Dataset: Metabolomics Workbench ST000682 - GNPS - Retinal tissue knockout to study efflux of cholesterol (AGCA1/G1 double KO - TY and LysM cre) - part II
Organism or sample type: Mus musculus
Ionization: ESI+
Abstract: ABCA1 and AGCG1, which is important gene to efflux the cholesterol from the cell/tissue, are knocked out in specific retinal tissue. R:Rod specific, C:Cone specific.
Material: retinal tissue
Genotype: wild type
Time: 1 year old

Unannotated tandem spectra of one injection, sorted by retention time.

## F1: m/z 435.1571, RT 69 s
strong (>30%): 397.2003 419.1811 435.1563
medium (5-30%): 207.1007 263.1298
weak (<5%): 119.0851 135.0800 199.1127 396.2481 418.2189 419.2629 419.3108

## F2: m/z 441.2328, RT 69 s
strong (>30%): 397.2013 419.1826 435.1554
medium (5-30%): 59.0620 119.0843 207.1013 263.1257
weak (<5%): 156.0905 171.1151 217.1203 355.2013 379.3076 397.3221 419.2610 419.3153 424.3511 435.2238 435.2630 435.2958

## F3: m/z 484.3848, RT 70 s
strong (>30%): 448.3409 478.3196
medium (5-30%): 397.1972 419.1858 435.1591 467.3578 484.3796
weak (<5%): 88.1121 133.0875 177.1127 200.2400 434.2721

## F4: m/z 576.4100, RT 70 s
strong (>30%): 448.3425 478.3196
medium (5-30%): 397.1962 419.1854 435.1634 467.3558 484.2969 484.3825 576.4102
weak (<5%): 133.0880 149.0218 177.1122 200.2386 327.2193 434.2601 467.3303 484.2477 559.3720

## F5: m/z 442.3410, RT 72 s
strong (>30%): 299.1627 399.2507
medium (5-30%): 199.0724 332.3284 335.2777 399.2096 399.3299 425.3187
weak (<5%): 85.0275 88.1119 119.0840 135.0795 143.0105 157.0970 175.1340 212.2407 225.0879 264.1375 265.1372 272.2511 297.2375 317.1167 352.2068 352.2557 397.1967 399.3581

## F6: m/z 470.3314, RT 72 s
strong (>30%): 399.2529 405.1690 442.3542 465.2236
medium (5-30%): 199.0713 299.1631 332.3331 335.2837 399.1996 399.3486 411.2516 425.3112 442.2261 465.3356
weak (<5%): 88.1133 159.1153 187.1106 243.0988 263.1233 301.1461 315.1700 317.1143 352.2358 352.2921 397.2258 399.3253 407.3419 442.3025

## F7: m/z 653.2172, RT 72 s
strong (>30%): 472.3406 531.2438 548.2744 590.3227
medium (5-30%): 59.0623 146.9803 385.2697 399.2527 407.2565 455.2412 465.2196 470.3224 505.2302 653.2131
weak (<5%): 299.1669 407.2894 442.3531 442.3737 465.2395 465.2616 472.2801 531.1916 548.3894 573.3966 588.4353 590.2671 590.4196 590.4439

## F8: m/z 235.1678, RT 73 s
strong (>30%): 230.2484 235.1698
medium (5-30%): 57.0736 179.1030 195.1347 220.1171
weak (<5%): 152.0728

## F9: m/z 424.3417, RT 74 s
strong (>30%): 149.0229 273.1830 424.3418
medium (5-30%): 85.0295 167.0315 230.2492 235.1681 249.1705 255.1744 273.2628 391.1877 391.2924
weak (<5%): 133.0858 133.1026 190.0431 212.1500 213.2405 225.1252 239.1495 240.1571 249.1064 279.1528 279.1667 309.1433 391.2388 391.2731 391.3180 407.3383

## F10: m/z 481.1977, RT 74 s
strong (>30%): 424.3431 481.2008
medium (5-30%): 133.0651 149.0212 239.1481 255.1722 273.1804 291.1561 391.2963 407.1602 425.1407 425.2369 425.3433 425.3609
weak (<5%): 159.0772 167.0358 187.1082 231.1139 240.1462 275.1624 351.1000 391.1920 391.2439 407.3245 424.1891 424.3849 425.2780 425.3846

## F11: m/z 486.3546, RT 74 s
strong (>30%): 424.3419 425.3371 481.2024 486.3547
medium (5-30%): 88.1130 133.0655 149.0224 255.1749 273.1661 273.1825 273.2658 291.1646 351.0938 391.2690 391.2959 407.1385 424.2617 425.2402 425.2751 425.3676 464.2361 481.2458 481.2745 481.3013
weak (<5%): 175.0131 235.1670 279.1605 425.1552

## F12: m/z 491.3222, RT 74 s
strong (>30%): 491.3253
medium (5-30%): 135.0813 184.0726 415.2109 424.3382 425.3479 471.2771 481.2018 486.3660 488.3063 488.3554
weak (<5%): 119.0865 124.9995 231.1006 249.1145 277.2195 281.1364 337.1985 359.2033 391.3346 424.2806 425.2588 431.1790 471.3373 481.3736 486.2599 486.3343 488.4032

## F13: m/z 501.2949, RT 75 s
strong (>30%): 59.0624 491.3246 501.3006
medium (5-30%): 184.0729 415.2082 424.3452 471.2729 481.2022 488.2992 488.3669
weak (<5%): 281.1339 375.1224 424.3746 425.2307 425.3326 425.3551 471.3230 486.3208 486.3534 491.1737 491.2800 491.3809

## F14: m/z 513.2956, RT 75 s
strong (>30%): 491.3282 501.2961
medium (5-30%): 59.0626 184.0737 415.2084 424.3370 425.3521 471.2739 481.1990 486.3473 488.2967 488.3563 513.3001
weak (<5%): 415.2330 416.2082 431.1756 471.3390 481.2306 481.2993 486.2072 486.2772 486.3667 491.2427 501.1706 501.3840

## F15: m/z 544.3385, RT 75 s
strong (>30%): 184.0734 491.3283 501.2942 513.3024 544.3364
medium (5-30%): 415.2121 424.3491 454.2364 471.2809 481.2042 488.2993 513.4153
weak (<5%): 125.0005 327.2002 424.3265 425.2318 425.3500 453.1579 471.2597 471.2979 471.3355 486.3725 488.3492 501.1670 501.3762 526.3207 527.1750 527.3259

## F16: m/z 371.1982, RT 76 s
strong (>30%): 371.1991
medium (5-30%): 159.0206 215.0838
weak (<5%): 57.0728 59.0630 71.0515 83.0505 101.0614 141.0110 147.0814 147.1172 165.0306 211.0525 249.1619 261.1677 279.1762 279.2306 297.2445 314.1470 314.2152 335.2904 353.1685 353.2508 353.2812

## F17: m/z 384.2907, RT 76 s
strong (>30%): 371.1990
medium (5-30%): 159.0210 215.0839
weak (<5%): 88.1125 367.2737 384.2894

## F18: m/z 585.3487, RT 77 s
strong (>30%): 385.2739 413.2679 526.2872
medium (5-30%): 371.1967 520.3406 554.2938
weak (<5%): 354.2831 508.2902 524.6469 554.4215

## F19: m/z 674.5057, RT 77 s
strong (>30%): 184.0740 385.2767 526.2966 610.3493
medium (5-30%): 413.2711 451.1689 520.3371 554.2924 585.2299 585.3507 674.5041
weak (<5%): 133.0851 371.2092 518.2811 585.3773 610.4386 657.4575

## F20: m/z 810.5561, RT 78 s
strong (>30%): 610.3499 810.5576
medium (5-30%): 184.0730 385.2726 413.2715 526.2931 554.2911 674.4971 793.5251
weak (<5%): 133.0849 177.1104 291.2319 317.2538 335.2635 451.1859 503.3079 508.2943 520.3311 520.3530 554.4073 585.2307 585.3293 585.3625 610.2175 657.4773 674.3189 674.5583 793.5642

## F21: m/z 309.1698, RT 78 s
strong (>30%): 133.0654 231.1017 271.1513 309.1710
medium (5-30%): 59.0620 105.0668 127.0883 131.0876 133.1040 137.0617 141.0809 144.0894 147.1268 152.0995 159.1188 161.0975 201.0909 219.1398 231.0900 231.1107 249.1193 249.1978 257.2151 271.1199 271.1709 277.1808 281.2295 292.2509

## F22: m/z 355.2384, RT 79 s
strong (>30%): 59.0632 133.0659 327.0824
medium (5-30%): 119.0869 137.1374 151.0751 152.0600 153.0569 159.1104 175.1112 221.1152 231.1016 251.0021 263.1938 271.1501 281.1967 292.2506 309.1422 309.2114 309.2285 309.2796 327.0014 327.1306 327.1752 327.1945 327.2483 327.2726 355.2360

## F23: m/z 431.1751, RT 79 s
strong (>30%): 431.1731
medium (5-30%): 223.0519 375.1113
weak (<5%): 59.0638 133.0619 147.0196 147.1141 205.0387 215.1434 231.1013 241.0662 243.0114 249.1080 271.1548 271.2069 279.1145 281.2101 309.2236 310.2296 319.0480 327.0771 327.1868 327.2462 335.1718 355.2282 355.2445 355.2612 355.2847

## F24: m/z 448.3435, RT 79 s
strong (>30%): 431.1746 448.3421
medium (5-30%): 223.0524 319.0497 335.1779 375.1133
weak (<5%): 147.1158 241.0626 243.0178 271.2056 279.1133 327.0794

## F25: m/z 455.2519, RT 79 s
strong (>30%): 431.1760 448.3403
medium (5-30%): 59.0625 119.0869 223.0514 279.1143 319.0496 375.1124 455.2558
weak (<5%): 215.1426 243.0181 271.2062 283.1781 327.0826 327.2520 335.1776

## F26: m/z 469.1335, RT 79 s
strong (>30%): 431.1755 448.3413
medium (5-30%): 223.0528 271.2065 279.1129 375.1138 455.1722 455.2553 469.1344
weak (<5%): 119.0827 243.0142 309.2731 319.0416 319.0548 335.1779 438.3528 455.3139 455.3853

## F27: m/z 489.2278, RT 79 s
strong (>30%): 59.0627 431.1741 448.3388 469.1382 489.2246
medium (5-30%): 119.0863 120.0880 135.0785 375.1093 416.2209 431.2912 438.3438 455.1688 455.2483 469.3793 472.2673
weak (<5%): 136.0820 223.0588 243.0157 282.1399 355.2976 431.2330 446.9279 455.3077 455.3357 455.3593 469.2894 469.3153

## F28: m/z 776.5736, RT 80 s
strong (>30%): 732.5477 776.5740
medium (5-30%): 547.3323 591.3553
weak (<5%): 133.0857 177.1119

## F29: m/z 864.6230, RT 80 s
strong (>30%): 732.5481 776.5742 864.6266
medium (5-30%): 591.3595
weak (<5%): 133.0853 177.1109 547.3365 679.4095

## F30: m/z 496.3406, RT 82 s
strong (>30%): 184.0721 400.3421 496.3362
medium (5-30%): 283.1768 309.2082 332.3321 358.3679 437.3451 454.1667 454.3708
weak (<5%): 125.0000 133.0854 177.1129 281.2134 341.0952 341.2601 454.2820 454.3097 478.3325

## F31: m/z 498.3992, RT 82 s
strong (>30%): 184.0726 400.3420 496.3385 498.4011
medium (5-30%): 133.0861 283.1760 327.2010 358.3690 437.3447 454.1659 454.3697 478.3352 481.3747
weak (<5%): 89.0600 125.0008 177.1084 185.0740 309.2127 313.2761 332.3319 341.2698 454.1957 496.2712

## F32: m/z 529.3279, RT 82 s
strong (>30%): 184.0738 400.3446 496.3403 498.4000 529.3262
medium (5-30%): 59.0631 133.0847 177.1097 283.1765 309.2075 327.2026 332.3295 358.3630 437.3475 454.1580 454.1818 454.3703 481.3743 498.3412
weak (<5%): 185.0748 341.2710 358.2676 358.3769 388.3032 455.1697 478.3257 478.3411 498.2102

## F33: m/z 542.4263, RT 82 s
strong (>30%): 184.0739 400.3452 496.3385 498.3965 529.3282 542.4243
medium (5-30%): 89.0619 133.0856 177.1120 327.1982 327.2200 332.3327 341.2653 358.3708 371.2371 388.2957 454.1728 454.2989 454.3727 481.3598 481.3830 498.3142 498.3463 525.3978 529.3734
weak (<5%): 437.3403 437.3546 529.2266

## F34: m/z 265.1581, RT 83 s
strong (>30%): 131.0841 149.0221 159.0840 265.1573
medium (5-30%): 115.0573 116.0599 129.0704 133.0605
weak (<5%): 121.0349 130.0771 133.0700 139.0791 205.0121 205.1729 248.2367

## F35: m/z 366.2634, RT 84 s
strong (>30%): 88.1129 301.1421
medium (5-30%): 149.0226 335.1265 366.2612
weak (<5%): 88.0802 133.0874 195.1220 279.0905 335.2156 335.2553 349.2987

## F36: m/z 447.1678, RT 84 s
strong (>30%): 185.0795 301.1413 447.1710
medium (5-30%): 129.0181 139.0029 147.1135 149.0228 157.0134 195.1211 213.0795 217.0382 259.1534 273.0984 285.1717 329.1586 335.0471 335.1215 335.2536 349.2912 361.2232 366.2651 366.3300 391.1086 403.1911 403.2334 403.3965
weak (<5%): 331.2656 403.2132

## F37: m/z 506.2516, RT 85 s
strong (>30%): 301.1407 447.1732 485.3505 489.2296 502.3751
medium (5-30%): 105.0689 119.0506 165.0911 189.1667 247.2038 249.1129 259.1524 291.2313 303.1908 335.1274 349.2956 359.2047 361.2268 361.2776 366.2657 369.1697 403.2315 403.3916 447.3116 485.2967 502.2522 502.3109 506.2502

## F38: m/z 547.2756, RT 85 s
strong (>30%): 447.1720 485.3441 489.2255 502.3766 547.2741
medium (5-30%): 59.0628 119.0869 133.0852 184.0740 189.1630 247.2078 249.1114 291.2310 301.1424 359.2082 361.2670 365.2653 369.1714 403.2480 483.4055 485.2861 502.1708 502.2932 502.3189 506.2785 506.3644 530.3701 530.4017

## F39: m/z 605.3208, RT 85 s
strong (>30%): 590.4263 605.3179
medium (5-30%): 59.0628 291.2347 485.3454 489.2345 502.3790 530.3823 547.2798 547.4006 573.4022
weak (<5%): 133.0864 177.1118 247.2052 301.1394 335.2632 359.2043 447.1735 447.2591 485.2900 502.3066 545.3129

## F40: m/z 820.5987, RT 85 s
strong (>30%): 644.4979 820.6020
medium (5-30%): 459.2810 590.4290 605.4271 635.3868
weak (<5%): 133.0860 177.1126 605.3259

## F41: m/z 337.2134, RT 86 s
strong (>30%): 59.0626
medium (5-30%): 158.0138 235.1690
weak (<5%): 135.0816 140.0040 218.1087 241.2229

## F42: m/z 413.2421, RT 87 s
strong (>30%): 59.0632 159.1165 205.1220 393.3227
medium (5-30%): 119.0867 221.1171 235.1711 239.1501 241.1911 286.1749 323.2662 337.2120 337.2367 350.1605 355.1903 368.1771 372.2125 372.2895 372.3113 372.3459 393.2063 410.2249 410.2576 410.2778 410.3412 410.3661
weak (<5%): 301.1473 410.3108

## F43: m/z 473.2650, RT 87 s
strong (>30%): 59.0628 473.2602
medium (5-30%): 315.1765 413.2668 425.2170 441.3241 458.3447 461.2603
weak (<5%): 119.0838 209.1251 291.2263 347.3060 365.1850 372.2122 393.3267 410.2874 410.3494 410.3806 413.3237 415.2130 425.3037 425.3483 441.2152 441.2447 461.1793 461.2167 461.3130 461.3741

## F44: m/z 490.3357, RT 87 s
strong (>30%): 473.2649
medium (5-30%): 315.1800 413.2686 425.2169 441.3261 458.3480
weak (<5%): 59.0636 88.1131 355.1971 393.3030 425.3182 425.3430 441.3440 443.1532 461.1795 461.2228 461.2560 473.3306 473.3775 490.3338

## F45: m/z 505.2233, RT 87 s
strong (>30%): 473.2619
medium (5-30%): 59.0624 315.1836 413.2885 425.2120 441.3228 458.3437 461.2775 473.3478 505.2299
weak (<5%): 227.1282 365.1837 410.2731 410.2968 410.3401 425.3338 461.2200 461.3531 473.3977 490.2316 490.2521 490.3013 490.3301 490.3630 490.4181

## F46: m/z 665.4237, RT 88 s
strong (>30%): 415.2542 600.4691
medium (5-30%): 665.4277
weak (<5%): 133.0865 177.1129 473.2693 583.4402

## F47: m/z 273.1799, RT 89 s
strong (>30%): 189.1256 273.1780
medium (5-30%): 133.0650 143.0745 246.2373
weak (<5%): 57.0739 59.0580 71.0873 118.0913 127.0891 133.0765 169.0872 172.1012 189.0904 211.1520 229.1377 229.1530 246.1357 246.2507 255.1741 256.2236 256.2372

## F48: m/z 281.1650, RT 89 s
strong (>30%): 149.0228 150.0256 151.0285 273.1774
medium (5-30%): 57.0724 119.0857 121.0324 122.0332 123.0330 189.1271 205.0864 206.0922 207.0876 207.0978 211.1386 229.1397 256.2274 281.1676
weak (<5%): 58.0757 65.0437 67.0571 71.0881 121.0200 133.0649 156.1064 159.1187 246.2372 273.2061

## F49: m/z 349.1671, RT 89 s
strong (>30%): 150.0275 151.0272 273.1790 317.1162
medium (5-30%): 149.0221 205.0824 206.0967 207.0903 281.0896 281.1397 281.1788 281.2018 285.1765 289.1487 303.1783 307.1495 317.1632 317.2119
weak (<5%): 157.0973 267.1685 281.1150 286.8937 303.1949 308.1876 317.1542 317.2702 326.1927 326.2042

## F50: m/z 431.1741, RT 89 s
strong (>30%): 142.0796 157.0997 173.0560 225.0857 273.1809 285.1718 303.1839 317.1151 349.2666 375.1551 375.1964 375.2513 431.1707
medium (5-30%): 59.0625 141.0667 149.0277 151.0282 207.0940 223.0503 281.1638 281.2144 317.1574 349.1648 349.1908 349.2283 349.3188 375.2860 375.3039

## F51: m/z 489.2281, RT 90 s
strong (>30%): 415.2076
medium (5-30%): 119.0865 135.0801 281.1385 375.1573 431.1700 431.2045 432.2365
weak (<5%): 59.0629 147.0649 273.1771 317.1093 349.2703 375.2519 413.8916 416.2101 432.1870 472.2668 489.2231
